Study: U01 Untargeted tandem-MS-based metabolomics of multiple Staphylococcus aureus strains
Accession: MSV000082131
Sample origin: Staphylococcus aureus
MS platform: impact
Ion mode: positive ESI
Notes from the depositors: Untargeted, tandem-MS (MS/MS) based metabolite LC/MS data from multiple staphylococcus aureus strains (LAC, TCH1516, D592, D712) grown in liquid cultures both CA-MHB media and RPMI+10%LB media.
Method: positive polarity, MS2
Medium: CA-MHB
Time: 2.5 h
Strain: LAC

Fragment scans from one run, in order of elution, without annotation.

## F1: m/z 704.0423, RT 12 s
158.9689 0.04
290.9786 0.05
375.9477 0.05
384.9444 0.04
589.9160 0.05
602.0234 0.10
611.8677 0.05
622.0369 0.04
644.0065 1.00
645.0138 0.21
666.0533 0.05

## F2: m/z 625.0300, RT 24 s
269.9421 0.01
331.9579 0.02
351.9647 0.02
393.9737 0.03
413.9799 0.02
415.9785 0.02
455.9929 0.02
476.0008 0.04
477.9409 0.01
477.9913 0.05
478.9977 0.01
540.0122 0.12
541.0208 0.04
558.0226 0.04
622.0342 1.00
623.0383 0.32

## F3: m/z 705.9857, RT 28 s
84.0820 0.07
254.0803 0.04
275.0292 0.04
442.8419 0.04
470.9906 0.04
482.8710 0.04
512.0642 0.04
518.0197 0.04
602.0193 0.21
622.0392 0.09
644.0117 1.00
644.1276 0.04
645.0127 0.14
646.0306 0.05
685.9723 0.05
705.9772 0.20

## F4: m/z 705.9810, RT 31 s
224.0480 0.04
242.0388 0.05
294.9751 0.06
310.8587 0.04
353.9601 0.04
373.9487 0.04
394.0351 0.05
398.8994 0.04
454.9070 0.05
471.0618 0.04
512.8407 0.04
566.4141 0.04
600.1495 0.04
602.0570 0.12
603.0287 0.06
622.0241 0.12
643.9553 0.13
644.0081 1.00
645.0238 0.19
645.9996 0.05
646.0637 0.04
705.9867 0.13

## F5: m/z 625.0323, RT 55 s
289.9433 0.01
290.9293 0.01
331.9539 0.02
351.9586 0.01
393.9650 0.03
413.9743 0.02
415.9681 0.01
455.9852 0.03
475.9920 0.03
477.9850 0.05
478.9869 0.01
540.0031 0.14
541.0068 0.03
558.0126 0.04
622.0267 1.00
623.0305 0.31

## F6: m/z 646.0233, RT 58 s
432.8783 0.04
512.9429 0.05
622.0446 0.10
644.0118 1.00
646.0142 0.07

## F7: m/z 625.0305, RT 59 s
331.9526 0.01
393.9690 0.02
395.9687 0.01
413.9790 0.01
415.9734 0.02
455.9885 0.02
475.9955 0.02
477.9874 0.04
540.0079 0.12
541.0140 0.03
558.0148 0.04
559.0238 0.01
622.0300 1.00
623.0345 0.32

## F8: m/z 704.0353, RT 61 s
176.0681 0.04
249.8957 0.04
257.1503 0.05
378.9586 0.05
498.1386 0.04
530.8120 0.05
582.0258 0.05
586.8795 0.05
601.9524 0.04
602.0343 0.06
602.6189 0.04
622.0189 0.07
643.9313 0.08
644.0132 1.00
644.0971 0.05
645.0213 0.20
678.9904 0.04
685.9777 0.04
686.6802 0.04

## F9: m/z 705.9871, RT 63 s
194.8410 0.06
345.1929 0.05
391.0684 0.05
424.8487 0.05
503.2624 0.05
561.9207 0.05
582.0309 0.07
602.0238 0.18
622.0304 0.07
644.0065 1.00
645.0098 0.20
685.9821 0.05
705.9846 0.21

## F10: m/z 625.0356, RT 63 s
289.9394 0.01
331.9536 0.02
351.9609 0.01
393.9714 0.03
413.9749 0.02
415.9760 0.02
455.9872 0.02
475.9937 0.03
477.9893 0.05
478.9935 0.01
540.0057 0.12
541.0094 0.03
558.0159 0.04
622.0294 1.00
623.0328 0.33

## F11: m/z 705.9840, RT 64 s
84.0836 0.06
236.9698 0.07
349.8019 0.06
412.0274 0.07
505.0983 0.05
538.0046 0.09
575.4529 0.07
602.0333 0.10
622.0216 0.20
644.0079 1.00
645.0132 0.19
645.9511 0.06
705.9897 0.16

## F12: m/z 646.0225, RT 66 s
176.0663 0.06
395.0151 0.06
408.8690 0.05
643.9537 0.18
644.0133 1.00

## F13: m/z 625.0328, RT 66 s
331.9519 0.01
393.9700 0.03
413.9782 0.02
415.9706 0.02
455.9894 0.02
475.9944 0.03
477.9859 0.04
478.9883 0.01
540.0050 0.12
541.0097 0.03
558.0167 0.04
559.0165 0.01
622.0270 1.00
623.0291 0.31

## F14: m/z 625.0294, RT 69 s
331.9530 0.01
351.9604 0.01
393.9703 0.03
413.9754 0.02
415.9709 0.02
455.9897 0.02
475.9911 0.02
477.9885 0.04
478.9911 0.01
540.0059 0.13
541.0068 0.03
558.0167 0.05
559.0184 0.01
622.0274 1.00
623.0297 0.31

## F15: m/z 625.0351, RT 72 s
289.9415 0.01
331.9541 0.02
351.9597 0.01
393.9697 0.03
413.9770 0.02
415.9713 0.02
455.9869 0.03
475.9965 0.03
477.9862 0.04
478.9874 0.01
540.0060 0.13
541.0097 0.03
558.0151 0.04
622.0278 1.00
623.0318 0.31

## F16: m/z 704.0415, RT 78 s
176.0734 0.04
388.8595 0.05
428.9561 0.04
441.9670 0.04
512.7670 0.04
602.0098 0.07
644.0062 1.00
645.0168 0.13
646.0110 0.04
679.9775 0.04

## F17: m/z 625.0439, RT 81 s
289.9440 0.01
331.9539 0.02
351.9600 0.01
393.9680 0.03
413.9748 0.02
415.9723 0.02
455.9849 0.02
475.9904 0.04
477.9887 0.05
478.9847 0.01
540.0053 0.13
541.0056 0.03
558.0181 0.04
622.0287 1.00
623.0313 0.32

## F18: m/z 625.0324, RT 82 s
289.9460 0.01
331.9538 0.02
351.9609 0.01
393.9713 0.03
413.9753 0.02
415.9746 0.02
455.9918 0.03
475.9933 0.03
477.9922 0.05
540.0089 0.13
541.0096 0.03
558.0194 0.04
559.0221 0.01
622.0303 1.00
623.0327 0.33

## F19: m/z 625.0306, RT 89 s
269.9339 0.01
289.9393 0.01
331.9547 0.02
351.9577 0.01
393.9692 0.03
413.9784 0.01
415.9720 0.02
455.9858 0.03
457.9828 0.01
475.9929 0.04
477.9883 0.06
540.0041 0.13
541.0089 0.04
558.0155 0.04
559.0193 0.01
622.0273 1.00
623.0303 0.31

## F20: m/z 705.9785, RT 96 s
130.0871 0.09
232.8359 0.07
267.1206 0.05
327.8485 0.07
366.7228 0.07
428.8331 0.06
431.9932 0.05
461.0525 0.06
513.8992 0.05
575.9577 0.06
582.0224 0.05
588.3531 0.05
602.0190 0.23
603.0291 0.06
622.0356 0.16
643.9225 0.05
644.0096 1.00
645.0185 0.11
646.0127 0.09
705.9741 0.21

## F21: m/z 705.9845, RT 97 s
253.9158 0.03
303.0206 0.04
412.9652 0.03
428.9045 0.03
445.9776 0.03
453.9504 0.06
458.0108 0.04
519.0209 0.03
602.0292 0.13
622.0251 0.07
634.9304 0.03
644.0062 1.00
644.9576 0.03
645.0062 0.13
705.9850 0.15

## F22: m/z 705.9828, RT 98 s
84.0680 0.06
295.0115 0.06
302.8817 0.06
331.2224 0.08
373.1993 0.06
384.9379 0.06
395.8409 0.06
451.8416 0.06
518.0609 0.06
582.0256 0.07
601.9475 0.06
602.0186 0.14
602.0566 0.17
622.0306 0.17
644.0110 1.00
645.0225 0.20
685.9826 0.08
686.9941 0.06
705.9828 0.42

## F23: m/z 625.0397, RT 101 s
289.9443 0.01
331.9554 0.02
351.9601 0.01
393.9745 0.04
413.9771 0.03
415.9758 0.02
455.9918 0.03
457.9807 0.01
475.9918 0.03
477.9903 0.05
478.9883 0.01
540.0084 0.12
541.0081 0.03
558.0240 0.04
622.0289 1.00
623.0334 0.34

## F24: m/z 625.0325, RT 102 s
289.9373 0.01
331.9512 0.02
393.9752 0.03
413.9785 0.02
415.9740 0.02
455.9893 0.02
457.9850 0.01
475.9960 0.03
477.9928 0.04
540.0085 0.12
541.0131 0.03
558.0204 0.04
622.0323 1.00
623.0352 0.34

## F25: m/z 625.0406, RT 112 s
269.9321 0.01
289.9444 0.02
309.9527 0.01
331.9536 0.02
351.9607 0.01
373.9641 0.01
393.9717 0.03
413.9780 0.02
415.9705 0.02
455.9891 0.03
457.9821 0.02
475.9941 0.04
477.9876 0.06
478.9873 0.01
540.0057 0.15
541.0096 0.04
558.0173 0.06
559.0188 0.01
622.0297 1.00
623.0314 0.31

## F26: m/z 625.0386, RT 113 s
331.9523 0.02
351.9638 0.01
353.9561 0.01
393.9707 0.02
413.9778 0.01
415.9716 0.02
455.9865 0.02
475.9957 0.03
477.9890 0.04
478.9924 0.01
540.0073 0.11
541.0085 0.03
558.0157 0.03
559.0225 0.01
622.0284 1.00
623.0317 0.33

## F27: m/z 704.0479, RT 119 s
310.9130 0.04
409.0138 0.04
447.5300 0.04
481.1684 0.04
602.0203 0.14
644.0109 1.00
645.0168 0.16
659.9636 0.05
685.9677 0.06

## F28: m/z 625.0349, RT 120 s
289.9432 0.02
331.9529 0.02
351.9600 0.02
393.9697 0.03
413.9776 0.02
415.9684 0.02
455.9860 0.03
475.9959 0.04
477.9895 0.05
540.0067 0.12
541.0063 0.03
558.0156 0.04
559.0195 0.01
622.0291 1.00
623.0326 0.32

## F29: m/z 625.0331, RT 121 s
289.9412 0.01
331.9524 0.01
351.9592 0.01
393.9690 0.03
413.9754 0.02
415.9705 0.01
455.9870 0.03
475.9927 0.03
477.9885 0.05
478.9843 0.01
540.0049 0.12
541.0107 0.03
558.0163 0.04
622.0272 1.00
623.0295 0.33

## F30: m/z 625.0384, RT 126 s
269.9395 0.01
289.9437 0.01
290.9263 0.01
331.9540 0.02
351.9640 0.02
393.9702 0.03
413.9724 0.02
415.9712 0.02
455.9894 0.03
475.9933 0.03
477.9890 0.05
478.9891 0.01
540.0053 0.12
541.0098 0.04
558.0181 0.04
622.0287 1.00
623.0319 0.31

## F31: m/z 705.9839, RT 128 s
242.9426 0.05
342.8230 0.04
379.9048 0.04
412.9116 0.05
446.8818 0.04
602.0184 0.13
622.0328 0.13
644.0144 1.00
645.0081 0.23
646.0406 0.06
652.9047 0.04
665.9732 0.04
705.9836 0.22

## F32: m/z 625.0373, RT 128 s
331.9539 0.02
351.9598 0.01
393.9709 0.03
413.9792 0.02
415.9715 0.02
455.9882 0.03
457.9854 0.01
475.9947 0.03
477.9888 0.05
478.9897 0.01
540.0061 0.13
541.0096 0.03
558.0176 0.04
622.0290 1.00
623.0323 0.31

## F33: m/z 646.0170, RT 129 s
162.0609 0.05
191.9547 0.05
221.0837 0.05
314.8944 0.05
344.0988 0.10
368.9627 0.06
400.9593 0.05
411.9772 0.06
475.1931 0.04
563.8923 0.05
644.0077 1.00

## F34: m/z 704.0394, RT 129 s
90.9766 0.05
256.9412 0.05
360.8292 0.04
463.2176 0.04
489.9341 0.04
582.0124 0.08
597.9437 0.04
602.0209 0.11
644.0095 1.00
645.0161 0.21

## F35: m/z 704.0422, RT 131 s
273.9729 0.05
308.1469 0.04
321.0117 0.04
366.8293 0.04
402.6844 0.03
568.9566 0.05
577.9009 0.04
602.0165 0.14
637.9618 0.04
644.0125 1.00
644.9472 0.04
645.0216 0.11
645.0824 0.04

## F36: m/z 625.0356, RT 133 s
289.9429 0.01
331.9535 0.02
351.9611 0.02
393.9695 0.03
413.9759 0.02
415.9757 0.01
455.9853 0.03
457.9820 0.01
475.9937 0.03
477.9889 0.05
478.9919 0.01
540.0056 0.12
541.0057 0.03
558.0186 0.04
622.0275 1.00
623.0306 0.32

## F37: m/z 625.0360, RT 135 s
289.9439 0.01
331.9533 0.02
351.9614 0.01
393.9698 0.03
413.9779 0.02
415.9740 0.02
455.9883 0.03
475.9922 0.03
477.9899 0.05
478.9918 0.01
540.0065 0.13
541.0079 0.03
558.0180 0.05
622.0287 1.00
623.0314 0.34

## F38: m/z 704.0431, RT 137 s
164.9830 0.04
167.0257 0.04
321.2104 0.04
430.8015 0.04
537.0718 0.04
578.4687 0.04
582.0120 0.05
602.0215 0.18
643.8943 0.03
644.0112 1.00
645.0129 0.18

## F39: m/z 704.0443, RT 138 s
185.0414 0.04
191.9627 0.05
212.9132 0.03
258.9152 0.03
437.7341 0.04
518.0068 0.03
566.8226 0.04
569.9843 0.04
577.0670 0.04
622.0160 0.04
642.2688 0.04
644.0116 1.00
645.0121 0.13
697.9773 0.03

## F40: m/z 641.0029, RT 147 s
196.0410 0.22
204.9504 0.18
269.9390 0.20
332.9939 0.21
334.0519 0.20
355.9790 0.18
360.9218 0.18
394.0901 0.22
433.9879 0.20
440.9632 0.18
497.1914 0.19
518.0200 0.18
575.9653 0.22
602.0209 1.00
603.0314 0.28
622.0497 0.22

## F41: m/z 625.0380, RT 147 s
289.9407 0.01
331.9536 0.02
351.9592 0.01
393.9682 0.03
413.9752 0.02
415.9685 0.02
455.9852 0.02
475.9950 0.03
477.9890 0.04
478.9815 0.01
540.0068 0.13
541.0093 0.03
558.0172 0.05
622.0286 1.00
623.0319 0.30

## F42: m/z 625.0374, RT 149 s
289.9430 0.01
331.9523 0.02
353.9592 0.01
393.9716 0.03
413.9771 0.02
415.9712 0.01
455.9877 0.02
475.9926 0.03
477.9891 0.05
478.9890 0.01
540.0053 0.13
541.0076 0.02
558.0165 0.04
559.0180 0.01
622.0284 1.00
623.0311 0.33

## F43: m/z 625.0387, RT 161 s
289.9415 0.01
331.9512 0.02
373.9601 0.01
393.9699 0.03
413.9737 0.02
415.9723 0.02
455.9887 0.02
475.9887 0.04
477.9876 0.05
540.0046 0.11
541.0069 0.03
558.0175 0.04
559.0262 0.02
622.0305 1.00
623.0331 0.31

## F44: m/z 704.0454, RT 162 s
244.1841 0.06
408.9678 0.05
419.9065 0.05
539.1236 0.05
602.0297 0.19
638.5890 0.05
643.9476 0.15
644.0142 1.00
645.0215 0.08
685.9844 0.07
686.1436 0.06

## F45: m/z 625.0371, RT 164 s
289.9457 0.01
331.9543 0.02
373.9692 0.01
393.9731 0.02
413.9819 0.02
415.9725 0.01
455.9894 0.02
475.9984 0.03
477.9903 0.04
478.9941 0.01
540.0053 0.14
541.0084 0.04
558.0175 0.04
559.0222 0.01
622.0298 1.00
623.0330 0.30

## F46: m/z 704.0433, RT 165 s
162.0523 0.06
332.1505 0.06
339.0651 0.06
353.1930 0.05
354.6896 0.05
380.0858 0.06
386.8764 0.06
402.8052 0.06
446.7431 0.05
537.2562 0.05
602.0451 0.11
617.9671 0.05
623.3001 0.08
626.3206 0.06
641.5186 0.05
644.0123 1.00
645.0283 0.11
646.0101 0.07
685.9843 0.10
695.9852 0.07

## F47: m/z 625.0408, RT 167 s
289.9442 0.01
331.9560 0.01
351.9628 0.01
393.9725 0.03
413.9756 0.02
415.9753 0.02
455.9895 0.02
475.9960 0.02
477.9905 0.05
478.9932 0.01
540.0093 0.13
541.0117 0.03
558.0195 0.04
622.0306 1.00
623.0338 0.34

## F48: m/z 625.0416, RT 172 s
289.9431 0.01
331.9573 0.02
393.9731 0.03
413.9753 0.02
415.9721 0.03
455.9892 0.03
475.9907 0.03
477.9889 0.05
478.9843 0.01
540.0084 0.12
541.0098 0.03
558.0228 0.04
622.0300 1.00
623.0336 0.34

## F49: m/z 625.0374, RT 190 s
269.9370 0.01
289.9432 0.01
290.9272 0.01
331.9519 0.02
351.9605 0.01
393.9705 0.03
413.9749 0.02
415.9732 0.02
455.9895 0.02
457.9827 0.01
475.9934 0.03
477.9895 0.05
478.9856 0.01
540.0066 0.13
541.0077 0.03
558.0153 0.04
622.0281 1.00
623.0312 0.32

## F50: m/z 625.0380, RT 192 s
331.9546 0.02
333.9508 0.01
351.9597 0.01
393.9707 0.03
413.9771 0.02
415.9718 0.02
455.9873 0.02
475.9926 0.04
477.9939 0.05
478.9880 0.02
540.0054 0.15
541.0068 0.03
558.0155 0.05
559.0172 0.01
622.0267 1.00
623.0303 0.34

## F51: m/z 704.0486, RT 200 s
383.0266 0.08
428.2202 0.07
445.9666 0.06
448.1226 0.05
471.2394 0.07
504.6913 0.05
538.7079 0.06
602.0270 0.11
644.0114 1.00
645.0094 0.18
657.9700 0.05
